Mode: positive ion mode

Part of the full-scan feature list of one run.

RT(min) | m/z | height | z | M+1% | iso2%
17.22 | 698.225 | 4.8e1 | 1 | 71 | -
17.22 | 419.326 | 4.4e1 | - | - | -
17.22 | 441.300 | 4.1e1 | - | - | -
17.22 | 399.314 | 3.8e1 | - | - | -
17.22 | 719.556 | 3.3e1 | - | - | -
17.22 | 523.503 | 2.7e1 | - | - | -
17.22 | 740.714 | 2.3e1 | - | - | -
17.22 | 492.460 | 1.6e1 | - | - | -
17.23 | 631.591 | 3.9e1 | - | - | -
17.23 | 661.660 | 3.7e1 | - | - | -
17.23 | 686.219 | 3.6e1 | 1 | 56 | -
17.23 | 743.517 | 3.0e1 | - | - | -
17.23 | 619.444 | 2.9e1 | - | - | -
17.23 | 313.241 | 2.8e1 | - | - | -
17.23 | 696.681 | 2.7e1 | - | - | -
17.23 | 415.304 | 2.3e1 | - | - | -
17.23 | 103.962 | 1.9e1 | - | - | -
17.23 | 440.364 | 1.5e1 | - | - | -
17.24 | 574.540 | 4.4e1 | - | - | -
17.24 | 685.214 | 4.4e1 | - | - | -
17.24 | 702.684 | 4.2e1 | - | - | -
17.24 | 654.618 | 4.2e1 | - | - | -
17.24 | 954.616 | 3.9e1 | - | - | -
17.24 | 487.367 | 3.6e1 | - | - | -
17.24 | 586.536 | 3.4e1 | - | - | -
17.24 | 933.524 | 3.2e1 | - | - | -
17.24 | 726.687 | 2.3e1 | - | - | -
17.24 | 509.485 | 1.9e1 | - | - | -
17.24 | 173.083 | 1.2e1 | - | - | -
17.25 | 609.622 | 4.7e1 | - | - | -
17.25 | 700.656 | 4.6e1 | - | - | -
17.26 | 595.597 | 4.9e1 | - | - | -
17.26 | 524.521 | 4.7e1 | - | - | -
17.26 | 692.682 | 4.7e1 | - | - | -
17.26 | 146.986 | 3.9e1 | - | - | -
17.26 | 670.632 | 3.4e1 | - | - | -
17.26 | 699.221 | 3.2e1 | - | - | -
17.26 | 708.733 | 3.0e1 | - | - | -
17.26 | 569.589 | 1.9e1 | - | - | -
17.26 | 129.994 | 1.9e1 | - | - | -
17.26 | 555.575 | 1.9e1 | - | - | -
17.26 | 503.435 | 1.5e1 | - | - | -
17.27 | 599.531 | 4.1e1 | - | - | -
17.27 | 561.508 | 3.8e1 | - | - | -
17.27 | 575.534 | 3.8e1 | - | - | -
17.27 | 701.649 | 3.1e1 | - | - | -
17.27 | 669.615 | 2.4e1 | - | - | -
17.27 | 504.450 | 2.3e1 | - | - | -
17.27 | 506.475 | 2.2e1 | - | - | -
17.27 | 400.313 | 2.0e1 | - | - | -
17.27 | 500.518 | 1.8e1 | - | - | -
17.27 | 380.339 | 1.2e1 | - | - | -
17.28 | 540.545 | 4.6e1 | - | - | -
17.28 | 535.498 | 3.4e1 | - | - | -
17.28 | 512.526 | 3.1e1 | - | - | -
17.28 | 265.971 | 2.3e1 | - | - | -
17.28 | 619.457 | 2.1e1 | - | - | -
17.28 | 493.453 | 1.5e1 | - | - | -
17.28 | 464.423 | 1.4e1 | - | - | -
17.28 | 615.557 | 4.1e1 | - | - | -
17.28 | 600.540 | 3.9e1 | - | - | -
17.28 | 339.355 | 3.8e1 | - | - | -
17.28 | 661.647 | 3.3e1 | - | - | -
17.28 | 675.663 | 3.0e1 | - | - | -
17.28 | 597.633 | 2.6e1 | - | - | -
17.28 | 482.415 | 2.1e1 | - | - | -
17.28 | 511.503 | 2.0e1 | - | - | -
17.28 | 124.091 | 1.9e1 | - | - | -
17.28 | 715.612 | 1.9e1 | - | - | -
17.28 | 955.598 | 1.8e1 | - | - | -
17.29 | 556.590 | 3.0e1 | - | - | -
17.29 | 226.959 | 2.4e1 | - | - | -
17.29 | 583.609 | 2.2e1 | - | - | -
17.29 | 707.496 | 2.2e1 | - | - | -
17.29 | 543.453 | 2.0e1 | - | - | -
17.29 | 393.300 | 1.9e1 | - | - | -
17.29 | 457.367 | 1.3e1 | - | - | -
17.30 | 551.534 | 4.7e1 | - | - | -
17.30 | 563.532 | 4.4e1 | - | - | -
17.30 | 631.599 | 3.7e1 | - | - | -
17.30 | 647.636 | 3.4e1 | - | - | -
17.30 | 421.341 | 3.2e1 | - | - | -
17.30 | 341.275 | 2.9e1 | - | - | -
17.30 | 508.490 | 2.3e1 | - | - | -
17.30 | 102.092 | 2.0e1 | - | - | -
17.30 | 484.389 | 2.0e1 | - | - | -
17.30 | 438.397 | 1.7e1 | - | - | -
17.30 | 250.183 | 1.5e1 | - | - | -
17.30 | 358.266 | 1.3e1 | - | - | -
17.30 | 111.020 | 1.2e1 | - | - | -
17.31 | 443.340 | 4.9e1 | - | - | -
17.31 | 574.533 | 4.8e1 | - | - | -
17.31 | 520.492 | 3.7e1 | - | - | -
17.31 | 586.528 | 3.4e1 | - | - | -
17.31 | 480.455 | 1.8e1 | - | - | -
17.31 | 331.216 | 1.4e1 | - | - | -
17.32 | 628.582 | 4.2e1 | - | - | -
17.32 | 642.601 | 3.8e1 | - | - | -
17.32 | 545.470 | 2.5e1 | - | - | -
17.32 | 129.995 | 2.4e1 | - | - | -
17.32 | 664.453 | 2.4e1 | - | - | -
17.32 | 625.646 | 2.4e1 | - | - | -
17.32 | 484.486 | 1.9e1 | - | - | -
17.32 | 761.590 | 1.8e1 | - | - | -
17.33 | 523.508 | 3.6e1 | - | - | -
17.33 | 521.488 | 3.1e1 | - | - | -
17.33 | 720.728 | 2.8e1 | - | - | -
17.33 | 570.602 | 2.8e1 | - | - | -
17.33 | 691.697 | 2.6e1 | - | - | -
17.33 | 526.432 | 2.3e1 | - | - | -
17.33 | 561.513 | 3.5e1 | - | - | -
17.34 | 686.675 | 3.6e1 | - | - | -
17.34 | 726.675 | 2.9e1 | - | - | -
17.34 | 555.571 | 2.6e1 | - | - | -
17.34 | 544.493 | 2.3e1 | - | - | -
17.34 | 597.514 | 1.8e1 | - | - | -
17.34 | 500.527 | 1.8e1 | - | - | -
17.34 | 304.978 | 1.3e1 | - | - | -
17.34 | 380.333 | 1.2e1 | - | - | -
17.35 | 560.518 | 4.4e1 | - | - | -
17.35 | 522.501 | 4.1e1 | - | - | -
17.35 | 516.455 | 1.3e1 | - | - | -
17.35 | 533.364 | 1.2e1 | - | - | -
17.36 | 649.643 | 4.7e1 | - | - | -
17.36 | 643.589 | 3.9e1 | - | - | -
17.36 | 600.557 | 3.7e1 | - | - | -
17.36 | 547.507 | 3.3e1 | - | - | -
17.36 | 597.623 | 3.1e1 | - | - | -
17.36 | 494.474 | 2.5e1 | - | - | -
17.36 | 558.499 | 2.3e1 | - | - | -
17.36 | 393.305 | 1.5e1 | - | - | -
17.37 | 614.552 | 4.8e1 | - | - | -
17.37 | 401.295 | 3.8e1 | - | - | -
17.37 | 684.646 | 3.3e1 | - | - | -
17.37 | 587.516 | 3.1e1 | - | - | -
17.37 | 539.537 | 3.1e1 | - | - | -
17.37 | 339.351 | 2.9e1 | - | - | -
17.37 | 129.991 | 2.0e1 | - | - | -
17.37 | 540.442 | 1.6e1 | - | - | -
17.38 | 526.527 | 4.4e1 | - | - | -
17.38 | 575.544 | 3.3e1 | - | - | -
17.38 | 273.173 | 2.4e1 | - | - | -
17.38 | 498.514 | 2.1e1 | - | - | -
17.38 | 528.546 | 2.0e1 | - | - | -
17.38 | 265.967 | 2.0e1 | - | - | -
17.38 | 505.439 | 1.6e1 | - | - | -
17.38 | 490.444 | 1.1e1 | - | - | -
17.39 | 690.688 | 4.9e1 | - | - | -
17.39 | 573.516 | 3.3e1 | - | - | -
17.39 | 385.302 | 3.0e1 | - | - | -
17.39 | 668.612 | 3.0e1 | - | - | -
17.39 | 519.463 | 2.8e1 | - | - | -
17.39 | 399.313 | 2.5e1 | - | - | -
17.39 | 496.487 | 2.3e1 | - | - | -
17.39 | 327.256 | 1.4e1 | - | - | -
17.39 | 927.253 | 1.3e1 | - | - | -
17.39 | 663.658 | 4.6e1 | - | - | -
17.39 | 535.502 | 3.1e1 | - | - | -
17.39 | 599.530 | 2.7e1 | - | - | -
17.39 | 507.464 | 2.7e1 | - | - | -
17.39 | 158.967 | 1.8e1 | - | - | -
17.40 | 688.673 | 4.8e1 | - | - | -
17.40 | 537.521 | 4.7e1 | - | - | -
17.40 | 525.523 | 3.1e1 | - | - | -
17.40 | 585.508 | 2.7e1 | - | - | -
17.40 | 611.534 | 2.0e1 | - | - | -
17.41 | 524.526 | 4.8e1 | - | - | -
17.41 | 656.612 | 4.7e1 | - | - | -
17.41 | 587.532 | 3.9e1 | - | - | -
17.41 | 553.554 | 3.8e1 | - | - | -
17.41 | 598.543 | 3.1e1 | - | - | -
17.41 | 559.491 | 2.0e1 | - | - | -
17.42 | 401.291 | 4.3e1 | - | - | -
17.42 | 623.630 | 4.1e1 | - | - | -
17.42 | 586.532 | 3.6e1 | - | - | -
17.42 | 667.705 | 3.5e1 | - | - | -
17.42 | 959.587 | 3.4e1 | - | - | -
17.42 | 484.499 | 2.1e1 | - | - | -
17.42 | 410.363 | 1.5e1 | - | - | -
17.43 | 595.611 | 4.1e1 | - | - | -
17.43 | 583.606 | 2.5e1 | - | - | -
17.43 | 506.471 | 1.8e1 | - | - | -
17.44 | 881.491 | 2.7e1 | - | - | -
17.44 | 803.511 | 2.7e1 | - | - | -
17.44 | 673.643 | 2.6e1 | - | - | -
17.44 | 558.510 | 2.6e1 | - | - | -
17.44 | 665.359 | 4.8e1 | - | - | -
17.44 | 660.643 | 4.8e1 | - | - | -
17.44 | 760.488 | 4.2e1 | - | - | -
17.44 | 700.471 | 4.2e1 | - | - | -
17.44 | 860.635 | 3.7e1 | - | - | -
17.44 | 883.515 | 2.4e1 | - | - | -
17.44 | 543.459 | 1.6e1 | - | - | -
17.45 | 678.702 | 3.5e1 | - | - | -
17.45 | 855.576 | 2.4e1 | - | - | -
17.46 | 690.697 | 3.9e1 | - | - | -
17.46 | 529.423 | 3.8e1 | - | - | -
17.46 | 651.666 | 3.7e1 | - | - | -
17.46 | 696.667 | 3.3e1 | - | - | -
17.46 | 571.488 | 2.6e1 | - | - | -
